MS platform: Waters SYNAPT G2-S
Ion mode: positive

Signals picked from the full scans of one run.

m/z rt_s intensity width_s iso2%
685.201 777 2.7e2 10 -
113.986 779 4.2e2 10 -
182.082 779 4.1e2 7 -
182.626 779 3.9e2 5 -
118.434 779 3.4e2 10 -
114.164 779 3.2e2 7 -
315.083 779 3.1e2 21 -
114.069 780 4.0e2 22 -
180.447 780 3.5e2 6 -
115.455 780 3.4e2 13 -
182.832 781 3.5e2 4 -
114.016 781 3.5e2 6 -
182.772 782 3.0e2 12 -
182.576 784 2.4e2 7 -
115.414 785 4.3e2 11 -
182.748 785 3.6e2 4 -
182.636 785 3.2e2 4 -
115.736 786 4.4e2 5 -
115.585 786 3.7e2 5 -
182.789 788 4.0e2 11 -
115.389 788 3.2e2 7 -
149.024 788 2.7e2 11 -
685.199 789 3.6e2 17 -
118.319 789 3.5e2 9 -
115.877 789 3.3e2 9 -
115.197 789 2.7e2 7 -
116.632 790 3.9e2 7 -
114.172 792 4.4e2 26 -
114.132 792 4.1e2 12 -
182.666 792 4.0e2 14 -
114.193 792 2.7e2 6 -
182.823 793 4.3e2 20 -
182.614 793 4.0e2 13 -
182.153 793 3.3e2 9 -
182.206 793 3.1e2 18 -
115.969 794 4.4e2 21 -
182.177 794 3.8e2 10 -
115.927 794 3.7e2 10 -
182.673 795 3.6e2 8 -
115.332 796 2.8e2 7 -
115.526 797 3.5e2 5 -
115.533 797 3.2e2 8 -
116.416 798 2.9e2 5 -
120.627 798 2.7e2 9 -
306.306 799 4.2e2 27 -
115.568 799 4.1e2 16 -
115.210 799 4.0e2 19 -
182.846 799 3.7e2 7 -
241.272 799 3.4e2 7 -
114.094 799 3.3e2 12 -
120.533 799 3.1e2 4 -
115.701 800 4.2e2 10 -
114.124 800 3.5e2 11 -
115.612 800 3.5e2 22 -
114.065 800 3.3e2 16 -
182.133 801 3.5e2 11 -
115.263 801 3.4e2 11 -
115.398 801 3.2e2 15 -
182.554 801 3.1e2 15 -
117.864 802 2.9e2 8 -
115.424 803 4.0e2 9 -
117.889 803 3.3e2 11 -
115.906 804 3.9e2 27 -
182.171 804 3.4e2 8 -
115.590 805 3.9e2 23 -
117.928 806 3.8e2 11 -
182.528 806 3.8e2 8 -
315.083 806 3.2e2 8 -
118.476 806 3.1e2 17 -
182.289 806 3.1e2 12 -
115.228 806 2.5e2 11 -
115.952 808 3.5e2 9 -
182.454 808 2.7e2 13 -
182.685 810 4.3e2 6 -
115.891 810 3.9e2 8 -
114.097 810 3.8e2 8 -
115.445 810 3.8e2 14 -
182.861 811 3.2e2 5 -
114.143 812 3.3e2 9 -
118.490 812 3.0e2 11 -
182.239 813 3.9e2 12 -
182.157 814 3.8e2 12 -
115.692 815 4.3e2 6 -
115.884 815 4.1e2 17 -
116.196 815 3.7e2 7 -
182.643 816 3.8e2 17 -
182.667 816 3.5e2 13 -
115.602 816 2.7e2 9 -
115.740 817 4.0e2 12 -
115.398 817 3.9e2 8 -
116.007 817 2.6e2 8 -
115.577 818 4.3e2 6 -
115.808 818 4.1e2 9 -
115.366 818 4.0e2 12 -
115.279 818 3.8e2 7 -
182.094 818 3.6e2 7 -
182.857 818 3.5e2 11 -
115.357 818 3.3e2 12 -
115.684 818 3.2e2 14 -
115.293 818 3.1e2 9 -
182.825 818 2.7e2 7 -
158.951 818 2.7e2 20 -
182.593 819 4.1e2 9 -
115.412 819 2.9e2 12 -
118.393 819 2.4e2 8 -
161.980 820 3.8e2 22 -
180.974 822 4.0e2 13 -
241.271 822 3.7e2 17 -
182.614 822 3.4e2 8 -
255.134 822 2.4e2 18 -
315.082 823 4.2e2 25 -
115.714 823 3.9e2 8 -
218.930 823 3.6e2 17 -
101.007 824 3.7e2 7 -
182.796 824 2.6e2 9 -
254.101 826 3.6e2 21 -
182.834 826 3.5e2 9 -
208.168 826 3.0e2 12 -
213.072 826 1.9e2 9 -
401.118 827 4.4e2 14 -
313.137 827 2.6e2 7 -
281.047 827 2.3e2 10 -
385.145 827 1.7e2 9 -
780.238 828 2.1e2 6 -
124.086 829 3.6e2 17 -
256.117 829 2.6e2 19 -
346.308 830 2.7e2 17 -
378.855 830 1.2e2 7 -
182.190 831 2.0e2 6 -
459.195 831 1.7e2 9 -
381.144 833 2.5e2 20 -
335.338 833 2.5e2 8 -
258.277 834 1.3e2 11 -
187.123 835 1.8e2 6 -
306.303 836 4.2e2 20 -
687.196 836 3.1e2 23 -
142.035 836 2.0e2 10 -
375.097 836 1.8e2 8 -
762.204 837 3.8e2 7 -
612.173 837 2.7e2 27 -
196.878 837 2.5e2 22 -
194.153 837 2.3e2 15 -
268.297 837 2.2e2 12 -
150.112 837 1.5e2 8 -
751.229 838 3.6e2 14 -
138.054 838 3.1e2 29 -
227.109 838 2.8e2 6 -
280.094 838 1.6e2 6 -
459.473 839 4.2e2 10 -
487.503 839 3.5e2 14 -
306.307 840 3.1e2 10 -
376.355 840 1.7e2 15 -
285.336 841 3.8e2 10 -
611.185 841 2.7e2 6 -
170.080 841 1.3e2 11 -
165.114 841 1.2e2 20 -
310.200 842 1.4e2 9 -
487.510 845 2.6e2 8 -
170.130 845 1.4e2 10 -
836.243 846 3.2e2 7 -
341.017 846 2.5e2 31 -
333.013 846 1.3e2 12 -
792.669 846 1.2e2 13 -
542.564 847 1.6e2 15 -
241.273 848 2.4e2 25 -
326.381 848 1.5e2 6 -
813.638 848 1.2e2 14 -
516.538 849 2.4e2 19 -
171.148 850 2.4e2 12 -
182.190 850 1.9e2 8 -
315.081 850 1.5e2 5 -
212.854 850 1.3e2 10 -
156.065 851 4.3e2 5 -
710.196 851 3.8e2 10 -
310.202 851 1.2e2 5 -
834.742 852 1.5e2 7 -
209.172 852 1.3e2 15 -
126.055 853 2.8e2 15 -
570.590 854 3.5e2 10 -
827.645 854 1.4e2 15 -
126.054 855 3.1e2 10 -
170.081 855 2.4e2 10 -
841.658 855 2.2e2 6 -
835.752 855 1.4e2 11 -
752.234 857 3.7e2 5 -
571.599 857 3.2e2 7 -
782.720 857 2.2e2 8 -
429.087 857 1.3e2 13 -
821.739 857 1.2e2 15 -
536.159 858 2.8e2 23 -
613.175 858 1.7e2 18 -
415.031 858 1.2e2 8 -
796.735 859 3.0e2 21 -
829.660 859 2.8e2 7 -
156.066 859 2.6e2 10 -
101.009 859 1.6e2 5 -
831.672 859 1.5e2 27 -
196.877 859 1.2e2 28 -
212.851 859 1.2e2 5 -
486.505 860 3.9e2 7 -
834.221 860 3.4e2 11 -
817.671 860 3.3e2 8 -
843.690 860 2.5e2 4 -
808.730 860 2.5e2 11 -
832.688 860 1.7e2 9 -
834.751 860 1.3e2 8 -
811.750 860 1.3e2 32 -
843.677 861 3.1e2 11 -
841.660 861 2.9e2 6 -
848.761 861 2.4e2 11 -
815.644 861 2.3e2 12 -
804.652 861 1.5e2 15 -
663.453 861 1.4e2 16 -
570.595 862 3.5e2 10 -
822.750 862 3.1e2 8 -
794.721 862 1.8e2 15 -
825.767 862 1.3e2 13 -
230.247 862 1.2e2 11 -
823.756 863 2.8e2 6 -
268.300 863 2.4e2 7 -
817.658 863 2.2e2 19 -
142.035 863 1.7e2 9 -
830.665 863 1.3e2 13 -
354.284 864 3.2e2 6 -
831.685 864 3.2e2 9 -
515.526 864 1.9e2 9 -
837.774 864 1.8e2 8 -
537.483 864 1.8e2 14 -
694.175 864 1.3e2 14 -
845.690 865 2.7e2 10 -
571.594 865 2.4e2 10 -
522.597 865 2.3e2 9 -
837.757 865 2.2e2 8 -
803.654 865 1.8e2 9 -
810.760 865 1.5e2 11 -
415.031 865 1.4e2 6 -
355.068 866 2.9e2 21 -
668.614 866 1.6e2 9 -
226.178 866 1.4e2 8 -
836.220 866 1.4e2 7 -
752.224 867 3.3e2 8 -
199.180 867 2.1e2 24 -
149.022 867 2.1e2 9 -
810.748 867 2.0e2 11 -
415.038 867 1.4e2 16 -
429.086 867 1.4e2 6 -
169.133 868 3.5e2 10 -
429.238 868 2.2e2 23 -
693.169 869 2.1e2 7 -
824.757 869 1.9e2 7 -
818.665 869 1.8e2 19 -
836.768 869 1.6e2 22 -
824.766 870 2.8e2 18 -
711.198 870 2.3e2 9 -
173.079 870 1.6e2 3 -
423.196 871 2.0e2 10 -
149.025 871 1.8e2 10 -
799.247 871 1.6e2 8 -
711.210 873 4.2e2 5 -
213.112 873 1.5e2 14 -
271.165 873 1.4e2 14 -
846.703 873 1.3e2 6 -
522.590 874 2.7e2 18 -
212.235 874 2.7e2 17 -
838.777 874 1.9e2 7 -
705.127 874 1.6e2 8 -
181.170 874 1.2e2 15 -
160.900 875 2.9e2 18 -
637.964 875 1.5e2 14 -
836.241 876 1.9e2 8 -
731.125 876 1.6e2 9 -
800.248 876 1.6e2 23 -
298.143 876 1.5e2 10 -
280.095 878 1.8e2 28 -
258.279 878 1.5e2 48 -
375.213 879 2.4e2 16 -
570.590 879 2.3e2 3 -
834.219 879 2.0e2 11 -
356.068 879 1.4e2 14 -
170.081 879 1.4e2 6 -
536.160 880 3.7e2 13 -
459.477 880 2.7e2 11 -
686.183 880 2.3e2 8 -
659.480 880 1.6e2 6 -
711.215 880 1.3e2 21 -
133.063 881 2.7e2 56 -
148.086 881 2.2e2 17 -
111.092 881 2.1e2 4 -
138.055 881 1.6e2 18 -
175.133 881 1.5e2 26 -
637.470 881 1.2e2 19 -
752.234 882 3.2e2 25 -
687.190 882 2.7e2 20 -
694.174 882 2.5e2 5 -
552.639 882 2.4e2 20 -
516.537 882 1.3e2 16 -
139.915 882 1.3e2 21 -
523.596 883 1.5e2 26 -
706.131 883 1.3e2 21 -
688.195 885 3.0e2 22 -
659.473 885 1.4e2 10 -
664.454 885 1.3e2 11 -
801.243 885 1.3e2 16 -
209.152 886 1.8e2 21 -
341.017 886 1.6e2 13 -
645.960 886 1.4e2 7 -
613.182 889 2.4e2 19 -
355.069 889 2.1e2 31 -
487.504 890 3.9e2 42 -
375.212 890 2.5e2 7 -
332.369 890 1.9e2 10 -
258.275 890 1.5e2 8 -
429.237 890 1.5e2 18 -
537.163 891 2.9e2 9 -
688.197 892 2.3e2 12 -
166.097 892 1.5e2 10 -
609.337 892 1.4e2 11 -
230.247 893 2.6e2 18 -
355.283 893 1.7e2 12 -
389.396 893 1.3e2 16 -
192.138 893 1.3e2 14 -
199.179 894 2.6e2 7 -
705.127 894 1.8e2 17 -
125.082 894 1.2e2 10 -
611.188 895 3.6e2 8 -
149.024 895 2.8e2 12 -
538.162 895 2.6e2 7 -
762.217 895 2.3e2 17 -
226.106 895 1.8e2 7 -
327.377 895 1.6e2 10 -
213.115 895 1.3e2 16 -
194.153 896 3.7e2 20 -
241.270 896 2.5e2 19 -
280.091 896 1.3e2 5 -
556.444 896 1.2e2 23 -
781.148 896 1.2e2 18 -
306.306 897 4.1e2 23 -
226.179 897 2.8e2 6 -
516.539 897 1.8e2 39 -
693.176 898 3.1e2 12 -
195.185 898 1.6e2 9 -
570.454 898 1.2e2 18 -
281.049 899 3.1e2 7 -
354.284 899 3.0e2 26 -
209.170 899 1.9e2 5 -
731.131 900 2.0e2 6 -
230.139 901 2.9e2 30 -
779.144 901 1.5e2 22 -
688.186 901 1.3e2 10 -
753.210 901 1.3e2 22 -
241.272 902 3.1e2 14 -
368.423 902 1.5e2 29 -
762.211 903 3.4e2 20 -
230.247 903 2.2e2 18 -
258.278 903 2.1e2 37 -
615.451 903 2.0e2 8 -
522.593 903 1.6e2 11 -
139.122 905 1.5e2 35 -
280.096 906 2.1e2 50 -
711.199 906 1.5e2 8 -
681.484 906 1.2e2 10 -
217.104 907 2.8e2 11 -
706.130 907 2.1e2 11 -
165.113 907 1.6e2 48 -
614.176 907 1.4e2 19 -
415.033 908 1.3e2 5 -
612.172 909 2.9e2 10 -
388.393 909 2.4e2 26 -
694.179 909 1.5e2 10 -
281.052 909 1.3e2 5 -
341.014 910 1.7e2 8 -
368.423 911 1.6e2 5 -
354.280 912 2.2e2 8 -
613.178 912 2.1e2 25 -
526.428 912 1.8e2 11 -
763.210 912 1.7e2 12 -
688.193 915 3.1e2 12 -
487.501 916 3.2e2 5 -
213.112 916 2.3e2 17 -
306.310 916 2.0e2 10 -
192.140 917 2.2e2 5 -
125.084 918 1.5e2 9 -
439.170 919 1.8e2 38 -
376.356 919 1.2e2 12 -
103.074 921 2.2e2 8 -
834.223 922 3.0e2 5 -
429.242 922 1.4e2 21 -
781.136 922 1.3e2 13 -
226.179 923 3.6e2 5 -
133.065 923 2.1e2 10 -
503.108 923 1.3e2 10 -
801.232 923 1.2e2 8 -
171.149 924 3.3e2 9 -
835.226 924 2.9e2 13 -
687.187 924 2.7e2 6 -
688.199 924 2.6e2 10 -
332.352 924 1.8e2 9 -
612.192 924 1.7e2 13 -
242.283 924 1.6e2 21 -
326.371 924 1.6e2 8 -
